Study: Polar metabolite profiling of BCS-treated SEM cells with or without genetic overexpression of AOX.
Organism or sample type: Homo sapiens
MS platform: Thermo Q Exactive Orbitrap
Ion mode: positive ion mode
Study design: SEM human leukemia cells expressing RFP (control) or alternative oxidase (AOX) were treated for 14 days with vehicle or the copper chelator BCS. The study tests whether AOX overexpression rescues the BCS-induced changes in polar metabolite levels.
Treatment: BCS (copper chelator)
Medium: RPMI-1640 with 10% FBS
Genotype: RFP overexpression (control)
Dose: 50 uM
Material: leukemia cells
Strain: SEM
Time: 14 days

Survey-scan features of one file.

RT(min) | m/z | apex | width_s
3.36 | 239.175 | 6.6e4 | 16
3.36 | 124.075 | 5.6e4 | 30
3.36 | 139.018 | 5.1e4 | 10
3.36 | 328.108 | 4.6e4 | 38
3.36 | 159.112 | 4.5e4 | 48
3.36 | 283.174 | 4.5e4 | 27
3.36 | 227.200 | 4.3e4 | 10
3.36 | 107.070 | 4.2e4 | 21
3.38 | 467.908 | 5.6e5 | 25
3.38 | 484.898 | 2.1e5 | 28
3.38 | 240.086 | 2.0e5 | 21
3.38 | 243.111 | 1.2e5 | 13
3.38 | 613.991 | 1.1e5 | 24
3.38 | 926.817 | 8.4e4 | 16
3.38 | 160.096 | 7.5e4 | 93
3.38 | 187.071 | 7.4e4 | 21
3.38 | 615.987 | 6.0e4 | 21
3.38 | 144.065 | 5.9e4 | 59
3.38 | 141.091 | 5.5e4 | 70
3.38 | 232.081 | 5.4e4 | 27
3.41 | 147.076 | 1.5e5 | 16
3.41 | 377.164 | 7.5e4 | 116
3.41 | 195.137 | 6.9e4 | 69
3.41 | 184.038 | 6.9e4 | 44
3.41 | 126.055 | 6.8e4 | 42
3.41 | 559.994 | 6.1e4 | 31
3.41 | 533.442 | 5.6e4 | 74
3.43 | 894.844 | 3.1e5 | 21
3.43 | 327.046 | 1.1e5 | 13
3.43 | 310.109 | 8.4e4 | 148
3.43 | 913.842 | 7.7e4 | 19
3.43 | 534.010 | 5.2e4 | 9
3.43 | 448.231 | 4.9e4 | 59
3.43 | 81.044 | 4.9e4 | 59
3.46 | 900.852 | 1.4e5 | 18
3.46 | 469.905 | 1.3e5 | 24
3.46 | 902.849 | 5.6e4 | 15
3.46 | 482.403 | 4.8e4 | 66
3.48 | 136.061 | 2.2e5 | 19
3.48 | 255.097 | 1.0e5 | 16
3.48 | 193.001 | 9.0e4 | 90
3.48 | 449.979 | 8.8e4 | 9
3.48 | 276.194 | 7.7e4 | 76
3.48 | 528.909 | 6.4e4 | 21
3.48 | 277.200 | 6.4e4 | 72
3.48 | 134.081 | 6.1e4 | 13
3.48 | 294.205 | 4.9e4 | 18
3.50 | 905.887 | 2.1e5 | 25
3.50 | 329.096 | 1.3e5 | 13
3.50 | 896.841 | 1.1e5 | 21
3.50 | 139.086 | 1.1e5 | 19
3.50 | 97.652 | 1.0e5 | 15
3.50 | 85.028 | 8.3e4 | 13
3.50 | 125.107 | 7.5e4 | 13
3.50 | 600.058 | 7.4e4 | 27
3.50 | 123.099 | 7.2e4 | 26
3.50 | 73.028 | 6.9e4 | 13
3.50 | 121.039 | 6.8e4 | 26
3.50 | 100.063 | 6.5e4 | 12
3.50 | 294.053 | 5.3e4 | 63
3.50 | 365.205 | 5.0e4 | 85
3.50 | 84.044 | 4.6e4 | 26
3.50 | 158.190 | 4.3e4 | 13
3.50 | 308.278 | 4.2e4 | 19
3.53 | 270.315 | 3.8e5 | 32
3.53 | 347.143 | 2.6e5 | 10
3.53 | 532.014 | 2.3e5 | 22
3.53 | 529.014 | 2.1e5 | 7
3.53 | 187.180 | 1.3e5 | 102
3.53 | 169.060 | 7.9e4 | 13
3.53 | 280.161 | 7.8e4 | 123
3.53 | 648.457 | 7.0e4 | 109
3.53 | 116.070 | 6.7e4 | 118
3.53 | 186.076 | 6.2e4 | 56
3.53 | 87.044 | 6.2e4 | 27
3.53 | 186.089 | 6.0e4 | 10
3.53 | 297.133 | 5.7e4 | 125
3.53 | 199.048 | 5.6e4 | 37
3.53 | 394.350 | 5.0e4 | 21
3.53 | 212.954 | 4.6e4 | 65
3.55 | 290.086 | 1.7e5 | 15
3.55 | 209.101 | 1.0e5 | 51
3.55 | 271.044 | 9.3e4 | 16
3.55 | 187.107 | 8.1e4 | 21
3.55 | 97.101 | 6.2e4 | 19
3.55 | 769.547 | 5.8e4 | 12
3.55 | 279.058 | 5.0e4 | 27
3.55 | 809.581 | 4.3e4 | 19
3.58 | 523.954 | 2.6e5 | 24
3.58 | 201.087 | 1.7e5 | 15
3.58 | 139.050 | 1.5e5 | 32
3.58 | 393.063 | 1.3e5 | 18
3.58 | 139.988 | 8.9e4 | 38
3.58 | 207.017 | 8.1e4 | 104
3.58 | 314.090 | 5.6e4 | 13
3.58 | 214.071 | 5.5e4 | 38
3.58 | 102.068 | 5.5e4 | 10
3.58 | 169.122 | 5.4e4 | 29
3.58 | 227.211 | 5.0e4 | 21
3.58 | 216.195 | 4.6e4 | 12
3.58 | 71.085 | 4.5e4 | 85
3.58 | 254.107 | 4.3e4 | 15
3.58 | 796.613 | 4.0e4 | 15
3.60 | 315.087 | 2.3e5 | 12
3.60 | 302.049 | 1.3e5 | 18
3.60 | 134.060 | 1.1e5 | 18
3.60 | 255.074 | 8.6e4 | 40
3.60 | 73.065 | 7.5e4 | 81
3.60 | 101.074 | 7.4e4 | 9
3.60 | 454.924 | 6.9e4 | 22
3.60 | 165.091 | 5.6e4 | 13
3.60 | 421.321 | 5.5e4 | 97
3.60 | 366.073 | 5.3e4 | 28
3.60 | 216.122 | 5.0e4 | 15
3.60 | 89.079 | 4.4e4 | 21
3.60 | 121.086 | 4.2e4 | 21
3.63 | 152.070 | 5.4e5 | 15
3.63 | 381.019 | 2.7e5 | 19
3.63 | 453.930 | 2.6e5 | 24
3.63 | 428.949 | 2.1e5 | 47
3.63 | 359.107 | 1.2e5 | 19
3.63 | 218.110 | 1.1e5 | 23
3.63 | 194.084 | 1.0e5 | 46
3.63 | 422.975 | 9.0e4 | 44
3.63 | 164.143 | 8.7e4 | 94
3.63 | 442.910 | 7.3e4 | 59
3.63 | 336.324 | 6.5e4 | 72
3.63 | 481.940 | 5.9e4 | 44
3.63 | 175.144 | 5.1e4 | 28
3.63 | 272.185 | 4.7e4 | 38
3.63 | 304.247 | 4.7e4 | 15
3.63 | 531.407 | 4.6e4 | 25
3.65 | 131.034 | 1.2e5 | 9
3.65 | 253.179 | 7.3e4 | 85
3.65 | 312.114 | 7.3e4 | 115
3.65 | 537.166 | 7.0e4 | 182
3.65 | 814.681 | 6.5e4 | 34
3.65 | 368.423 | 6.0e4 | 46
3.65 | 169.097 | 4.5e4 | 9
3.65 | 350.325 | 4.4e4 | 19
3.68 | 127.086 | 2.6e5 | 23
3.68 | 235.007 | 1.3e5 | 10
3.68 | 269.046 | 1.2e5 | 7
3.68 | 95.060 | 7.8e4 | 15
3.68 | 167.033 | 6.0e4 | 88
3.68 | 175.090 | 5.7e4 | 75
3.68 | 538.163 | 4.6e4 | 10
3.68 | 227.127 | 3.9e4 | 9
3.70 | 113.071 | 4.5e5 | 16
3.70 | 111.055 | 2.1e5 | 16
3.70 | 444.378 | 1.2e5 | 108
3.70 | 385.047 | 1.2e5 | 25
3.70 | 150.055 | 9.7e4 | 18
3.70 | 98.984 | 7.5e4 | 96
3.70 | 832.234 | 4.8e4 | 18
3.70 | 235.169 | 4.3e4 | 9
3.70 | 107.070 | 4.3e4 | 25
3.70 | 430.947 | 3.8e4 | 16
3.72 | 474.007 | 3.8e5 | 62
3.72 | 487.003 | 2.3e5 | 38
3.72 | 168.065 | 2.0e5 | 16
3.72 | 146.117 | 1.6e5 | 16
3.72 | 203.102 | 1.6e5 | 21
3.72 | 195.076 | 9.4e4 | 31
3.72 | 261.242 | 5.9e4 | 47
3.72 | 279.179 | 5.6e4 | 78
3.72 | 685.196 | 5.2e4 | 103
3.75 | 446.002 | 3.2e5 | 38
3.75 | 377.143 | 8.3e4 | 16
3.75 | 145.072 | 6.1e4 | 9
3.75 | 230.247 | 5.0e4 | 35
3.75 | 207.159 | 4.7e4 | 10
3.75 | 144.065 | 3.8e4 | 12
3.77 | 272.112 | 8.8e4 | 23
3.77 | 438.376 | 5.7e4 | 35
3.77 | 172.169 | 4.9e4 | 66
3.80 | 446.017 | 1.9e5 | 65
3.80 | 171.076 | 5.6e4 | 32
3.82 | 226.074 | 1.3e5 | 19
3.82 | 447.011 | 9.3e4 | 35
3.82 | 445.725 | 8.6e4 | 10
3.82 | 242.284 | 8.3e4 | 38
3.82 | 174.076 | 6.1e4 | 21
3.82 | 216.195 | 4.5e4 | 13
3.82 | 457.301 | 4.1e4 | 12
3.85 | 270.060 | 5.4e5 | 26
3.85 | 411.942 | 2.1e5 | 65
3.85 | 143.081 | 1.8e5 | 16
3.85 | 258.073 | 6.3e4 | 51
3.85 | 328.108 | 5.2e4 | 44
3.85 | 125.096 | 3.8e4 | 19
3.87 | 445.934 | 2.3e5 | 59
3.87 | 446.026 | 1.2e5 | 57
3.87 | 215.066 | 1.2e5 | 44
3.87 | 475.010 | 9.3e4 | 72
3.87 | 446.946 | 9.2e4 | 41
3.87 | 476.003 | 5.3e4 | 22
3.90 | 412.934 | 1.6e5 | 65
3.90 | 647.454 | 1.1e5 | 143
3.90 | 119.085 | 5.1e4 | 22
